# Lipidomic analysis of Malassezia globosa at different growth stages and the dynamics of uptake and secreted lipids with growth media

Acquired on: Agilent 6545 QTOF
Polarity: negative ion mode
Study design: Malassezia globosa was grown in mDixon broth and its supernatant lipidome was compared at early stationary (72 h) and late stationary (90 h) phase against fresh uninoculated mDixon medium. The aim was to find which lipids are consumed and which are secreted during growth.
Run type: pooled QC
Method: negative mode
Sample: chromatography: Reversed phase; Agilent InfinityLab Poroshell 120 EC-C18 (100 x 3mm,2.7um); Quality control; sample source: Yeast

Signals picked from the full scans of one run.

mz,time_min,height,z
146.966,0.65,4.6e3,-
129.976,0.65,5.2e3,-
1353.750,0.68,4.2e3,1
955.971,0.68,3.7e3,-
112.986,0.68,1.5e4,1
1177.646,0.68,5.8e3,1
1133.619,0.68,5.4e3,1
1309.724,0.68,5.1e3,1
694.897,0.68,3.4e3,1
1221.671,0.69,6.1e3,1
1265.698,0.69,5.6e3,1
1089.592,0.69,4.1e3,1
1397.777,0.69,3.4e3,1
1045.567,0.69,3.4e3,1
682.913,0.69,3.3e3,1
215.005,0.70,3.3e3,-
191.074,0.72,3.9e4,1
190.077,0.72,8.7e3,-
259.062,0.72,3.3e3,-
189.058,0.73,2.0e4,1
117.036,0.73,1.4e4,1
219.068,0.73,1.1e4,1
145.031,0.73,1.1e4,1
231.068,0.73,6.8e3,-
188.062,0.73,5.9e3,-
165.056,0.73,5.5e3,-
187.078,0.73,3.9e3,-
144.035,0.73,3.9e3,-
405.137,0.73,3.5e3,-
315.039,0.73,3.3e3,1
265.089,0.73,1.9e4,1
231.105,0.73,7.2e3,-
293.085,0.73,6.9e3,-
115.021,0.73,5.3e3,-
264.093,0.73,5.2e3,-
217.053,0.73,4.2e3,-
116.040,0.73,4.1e3,-
159.008,0.74,7.0e3,-
158.012,0.74,4.6e3,-
131.014,0.74,4.2e3,-
